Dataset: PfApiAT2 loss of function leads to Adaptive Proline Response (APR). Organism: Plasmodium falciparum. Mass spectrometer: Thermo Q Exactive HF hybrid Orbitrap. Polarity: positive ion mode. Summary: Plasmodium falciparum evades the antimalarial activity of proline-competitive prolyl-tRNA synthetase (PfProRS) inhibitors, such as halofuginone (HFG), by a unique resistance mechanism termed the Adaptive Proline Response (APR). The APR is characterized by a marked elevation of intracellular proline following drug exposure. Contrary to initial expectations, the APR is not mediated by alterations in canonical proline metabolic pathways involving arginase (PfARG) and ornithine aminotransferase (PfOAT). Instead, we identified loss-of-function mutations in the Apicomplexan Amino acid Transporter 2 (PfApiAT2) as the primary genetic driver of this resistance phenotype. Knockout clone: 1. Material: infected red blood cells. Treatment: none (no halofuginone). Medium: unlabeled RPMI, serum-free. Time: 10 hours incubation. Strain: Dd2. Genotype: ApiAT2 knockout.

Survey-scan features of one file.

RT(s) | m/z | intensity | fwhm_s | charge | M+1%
565 | 145.105 | 4.0e5 | 4 | - | -
565 | 133.097 | 7.6e5 | 2 | - | -
565 | 83.060 | 4.7e5 | 21 | - | -
566 | 186.213 | 6.8e5 | 9 | - | -
566 | 124.087 | 1.3e6 | 3 | - | -
566 | 144.982 | 1.2e6 | 1 | - | -
566 | 115.087 | 7.2e5 | 1 | - | -
566 | 147.076 | 5.6e5 | 13 | - | -
566 | 149.023 | 5.5e5 | 7 | 1 | 9
566 | 158.154 | 4.9e5 | 84 | - | -
566 | 86.096 | 3.4e5 | 2 | - | -
566 | 70.065 | 3.0e5 | 2 | - | -
567 | 187.218 | 2.8e5 | 4 | - | -
567 | 115.087 | 8.2e5 | 1 | 1 | 8
567 | 110.071 | 6.3e5 | 3 | - | -
568 | 332.561 | 4.9e5 | 6 | - | -
568 | 178.059 | 6.3e5 | 11 | - | -
568 | 70.065 | 3.1e5 | 1 | - | -
568 | 124.087 | 1.1e6 | 2 | - | -
568 | 186.214 | 5.9e5 | 8 | - | -
569 | 86.096 | 8.5e5 | 2 | - | -
569 | 133.097 | 1.4e6 | 3 | - | -
569 | 118.065 | 8.0e5 | 5 | - | -
570 | 86.096 | 1.3e6 | 1 | 1 | 7
570 | 103.123 | 6.2e5 | 3 | - | -
570 | 84.960 | 8.7e5 | 14 | - | -
571 | 123.056 | 1.7e6 | 5 | - | -
571 | 187.218 | 2.6e5 | 4 | - | -
571 | 86.096 | 1.4e6 | 1 | - | -
572 | 186.214 | 6.0e5 | 7 | - | -
572 | 186.213 | 5.7e5 | 8 | - | -
572 | 102.034 | 3.1e5 | 1 | - | -
572 | 111.039 | 2.5e5 | 2 | - | -
573 | 189.134 | 8.0e5 | 4 | - | -
573 | 118.065 | 7.4e5 | 5 | - | -
573 | 145.133 | 2.3e5 | 5 | - | -
574 | 417.197 | 6.3e5 | 7 | 1 | 19
574 | 169.094 | 2.8e5 | 4 | - | -
574 | 331.147 | 2.8e5 | 5 | - | -
574 | 84.081 | 2.8e5 | 4 | - | -
574 | 427.187 | 2.6e5 | 5 | - | -
574 | 129.102 | 2.2e5 | 5 | - | -
575 | 86.097 | 2.2e5 | 3 | - | -
576 | 309.165 | 1.0e6 | 7 | 1 | 14
576 | 73.084 | 1.3e6 | 4 | - | -
576 | 214.081 | 3.2e5 | 35 | - | -
576 | 187.218 | 2.7e5 | 3 | - | -
576 | 246.181 | 2.4e5 | 4 | - | -
577 | 118.065 | 7.3e5 | 3 | - | -
579 | 213.098 | 1.6e6 | 5 | 1 | 25
579 | 187.218 | 2.8e5 | 4 | - | -
580 | 186.213 | 5.8e5 | 6 | - | -
581 | 124.087 | 1.2e6 | 3 | - | -
581 | 167.013 | 1.6e6 | 12 | - | -
581 | 123.056 | 1.6e6 | 10 | - | -
581 | 186.228 | 4.9e5 | 6 | - | -
581 | 83.060 | 4.9e5 | 33 | - | -
581 | 141.066 | 3.8e5 | 6 | - | -
582 | 145.097 | 2.2e5 | 7 | - | -
582 | 298.150 | 2.0e5 | 4 | - | -
582 | 104.107 | 9.0e5 | 8 | - | -
583 | 124.087 | 9.7e5 | 4 | - | -
583 | 89.107 | 1.3e6 | 2 | - | -
584 | 186.213 | 7.1e5 | 5 | - | -
584 | 187.218 | 3.1e5 | 5 | - | -
584 | 156.077 | 1.5e6 | 5 | - | -
584 | 144.982 | 1.0e6 | 4 | - | -
585 | 89.107 | 1.1e6 | 5 | - | -
585 | 186.213 | 6.4e5 | 13 | - | -
586 | 144.982 | 1.1e6 | 2 | - | -
586 | 123.056 | 1.1e6 | 11 | - | -
586 | 124.087 | 9.7e5 | 2 | - | -
586 | 186.215 | 7.1e5 | 5 | - | -
586 | 84.960 | 7.3e5 | 11 | - | -
587 | 118.065 | 7.2e5 | 3 | - | -
587 | 187.218 | 2.9e5 | 2 | - | -
589 | 187.218 | 3.0e5 | 2 | - | -
589 | 124.087 | 9.5e5 | 3 | - | -
589 | 144.982 | 1.1e6 | 3 | - | -
589 | 118.065 | 7.2e5 | 4 | - | -
590 | 142.948 | 2.4e5 | 68 | - | -
591 | 104.107 | 8.7e5 | 3 | 1 | 7
591 | 187.218 | 2.5e5 | 2 | - | -
592 | 167.013 | 1.2e6 | 9 | - | -
592 | 144.982 | 1.1e6 | 3 | - | -
592 | 72.081 | 1.7e6 | 1 | - | -
593 | 161.128 | 2.4e5 | 5 | - | -
593 | 125.986 | 1.7e6 | 1 | - | -
593 | 124.087 | 9.4e5 | 2 | - | -
594 | 266.109 | 3.7e5 | 5 | - | -
594 | 131.162 | 7.9e5 | 40 | - | -
595 | 72.081 | 1.7e6 | 3 | - | -
595 | 144.982 | 1.1e6 | 4 | - | -
595 | 84.960 | 7.8e5 | 4 | - | -
595 | 408.130 | 3.2e5 | 13 | 2 | 57
595 | 157.133 | 2.0e5 | 3 | - | -
595 | 89.060 | 2.1e5 | 3 | - | -
596 | 156.149 | 2.1e5 | 4 | - | -
596 | 175.163 | 2.0e5 | 6 | - | -
596 | 124.087 | 9.8e5 | 5 | - | -
